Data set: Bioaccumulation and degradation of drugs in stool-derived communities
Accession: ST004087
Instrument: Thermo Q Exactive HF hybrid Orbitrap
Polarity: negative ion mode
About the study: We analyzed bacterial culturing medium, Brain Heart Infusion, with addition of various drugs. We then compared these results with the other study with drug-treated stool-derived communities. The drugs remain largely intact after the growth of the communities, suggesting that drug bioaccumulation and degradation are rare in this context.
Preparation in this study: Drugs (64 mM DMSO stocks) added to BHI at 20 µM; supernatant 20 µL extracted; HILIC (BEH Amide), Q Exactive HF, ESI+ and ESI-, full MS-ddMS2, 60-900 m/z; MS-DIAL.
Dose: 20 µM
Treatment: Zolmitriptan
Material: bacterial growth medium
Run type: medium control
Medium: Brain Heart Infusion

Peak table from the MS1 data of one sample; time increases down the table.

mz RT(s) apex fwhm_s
260.114 163 1.6e5 2
258.979 163 1.5e5 2
129.936 163 1.5e5 9
142.050 163 1.5e5 5
204.087 163 1.5e5 3
206.049 163 1.5e5 3
545.259 163 1.5e5 3
113.925 163 1.3e5 4
613.267 163 1.4e6 3
295.094 163 9.1e5 3
182.057 163 8.4e5 2
140.966 163 3.8e5 2
335.146 163 3.0e5 3
294.110 163 3.0e5 2
266.078 163 2.6e5 3
458.226 163 2.3e5 6
275.125 163 2.2e5 6
372.105 163 2.2e5 4
238.003 163 1.7e5 3
290.079 163 1.5e5 5
369.043 163 1.1e6 3
288.120 163 6.6e5 2
607.215 163 3.9e5 3
366.131 163 2.7e5 3
472.241 163 1.5e5 4
489.203 164 1.2e6 3
163.024 164 7.7e5 3
811.422 164 7.4e5 3
385.137 164 5.0e5 3
407.168 164 4.1e5 6
263.107 164 4.0e5 2
569.294 164 3.6e5 3
866.391 164 3.5e5 3
456.210 164 3.5e5 3
470.190 164 2.6e5 3
321.049 164 2.5e5 4
380.146 164 2.2e5 4
383.167 164 2.0e5 2
408.141 164 1.5e5 3
422.178 164 6.1e5 2
357.251 164 5.2e5 4
336.121 164 3.5e5 2
514.252 164 3.3e5 2
660.312 164 3.1e5 3
330.094 164 2.7e5 2
261.073 164 2.0e5 2
264.073 164 2.0e5 6
165.079 164 1.9e5 2
470.226 164 1.8e5 7
415.147 164 1.8e5 3
173.056 164 1.7e5 4
128.071 164 1.7e5 11
557.222 164 1.5e5 3
91.049 164 1.5e5 2
192.028 164 1.5e5 3
414.273 164 1.4e5 4
543.279 165 1.4e6 2
413.070 165 1.3e6 2
308.125 165 8.7e5 2
317.099 165 6.9e5 2
371.121 165 5.3e5 2
374.119 165 3.9e5 2
241.131 165 3.9e5 2
160.061 165 3.3e5 10
191.003 165 3.1e5 7
478.191 165 3.1e5 3
476.216 165 3.1e5 2
361.172 165 2.9e5 3
410.107 165 2.7e5 2
216.099 165 2.7e5 3
188.056 165 2.6e5 3
494.199 165 1.8e5 2
566.752 165 1.6e5 3
420.199 165 1.6e5 2
404.168 165 1.3e5 4
210.088 165 1.1e6 2
560.258 165 4.1e5 3
359.194 165 3.2e5 4
296.102 165 2.4e5 2
541.264 165 2.3e5 2
261.099 165 2.1e5 2
197.012 165 2.0e5 2
657.322 165 2.0e5 2
386.059 165 1.9e5 2
507.157 165 1.9e5 1
302.562 165 1.8e5 6
377.086 165 1.7e5 2
252.018 165 1.5e5 3
184.109 165 1.4e5 2
422.070 165 1.3e5 2
209.066 166 9.7e5 3
685.319 166 8.8e5 3
341.109 166 4.6e5 3
746.357 166 4.5e5 3
324.120 166 2.4e5 2
455.102 166 2.0e5 2
355.236 166 1.7e5 3
506.274 166 3.1e5 2
173.926 166 3.0e5 7
444.210 166 2.7e5 4
420.236 166 2.4e5 3
343.235 166 2.1e5 2
583.202 166 2.1e5 2
716.348 166 1.7e5 2
473.153 166 1.6e5 3
645.312 166 1.6e5 3
325.017 166 1.4e5 2
506.155 166 1.4e5 2
210.992 167 1.2e6 2
284.137 167 1.1e6 2
104.034 167 5.1e5 1
166.034 167 4.9e5 2
270.121 167 4.5e5 2
251.079 167 4.5e5 3
430.194 167 3.8e5 5
224.077 167 2.8e5 3
307.115 167 2.4e5 3
366.215 167 2.0e5 2
476.236 167 1.2e5 2
224.023 167 6.6e5 2
572.116 167 3.7e5 2
500.237 167 3.2e5 3
691.236 167 3.1e5 2
385.257 167 2.3e5 2
216.110 167 2.1e5 2
444.174 167 2.1e5 2
168.981 167 1.7e5 2
452.179 167 1.7e5 3
517.214 167 1.2e6 2
229.083 167 1.1e6 2
428.215 167 6.3e5 3
338.184 167 5.1e5 3
320.173 167 4.6e5 3
263.071 167 4.0e5 3
406.183 167 2.5e5 4
327.168 167 2.5e5 2
474.221 167 2.1e5 11
343.163 167 1.9e5 2
75.525 167 1.5e5 2
278.088 167 1.4e5 2
339.087 167 1.4e5 3
387.189 168 1.1e6 3
504.148 168 9.8e5 4
188.104 168 6.3e5 2
431.179 168 6.2e5 3
513.232 168 4.5e5 2
353.183 168 4.2e5 2
369.044 168 3.6e5 2
315.168 168 3.0e5 2
435.237 168 2.8e5 2
264.109 168 2.2e5 5
571.274 168 2.0e5 2
294.110 168 1.5e5 2
499.253 168 1.4e6 2
373.173 168 1.4e6 3
74.024 168 1.2e6 2
392.114 168 1.1e6 2
253.131 168 1.0e6 2
290.136 168 9.8e5 2
72.008 168 6.1e5 2
429.199 168 5.5e5 3
238.987 168 5.2e5 3
180.981 168 5.1e5 2
447.210 168 4.2e5 2
549.088 168 3.3e5 2
287.136 168 3.2e5 3
180.077 168 3.1e5 2
331.178 168 2.6e5 2
278.124 168 2.4e5 4
303.083 168 2.1e5 6
105.031 168 1.8e5 2
185.006 168 1.7e5 2
488.237 168 1.3e5 2
586.285 169 6.5e5 2
546.735 169 6.3e5 2
389.168 169 6.0e5 5
95.024 169 4.0e5 3
295.094 169 4.0e5 2
182.996 169 3.7e5 3
365.157 169 3.5e5 3
396.208 169 3.3e5 5
529.263 169 2.5e5 1
357.226 169 2.1e5 5
211.001 169 2.1e5 3
426.273 169 1.8e5 4
344.147 169 1.7e5 4
237.061 169 1.6e5 2
195.992 169 7.9e5 2
183.970 169 7.5e5 2
246.110 169 6.8e5 3
629.309 169 6.4e5 2
604.247 169 6.1e5 2
279.018 169 5.6e5 2
393.994 169 4.7e5 2
383.114 169 4.6e5 2
145.550 169 4.6e5 2
146.543 169 4.5e5 2
132.042 169 4.4e5 2
262.057 169 4.3e5 4
191.036 169 4.1e5 9
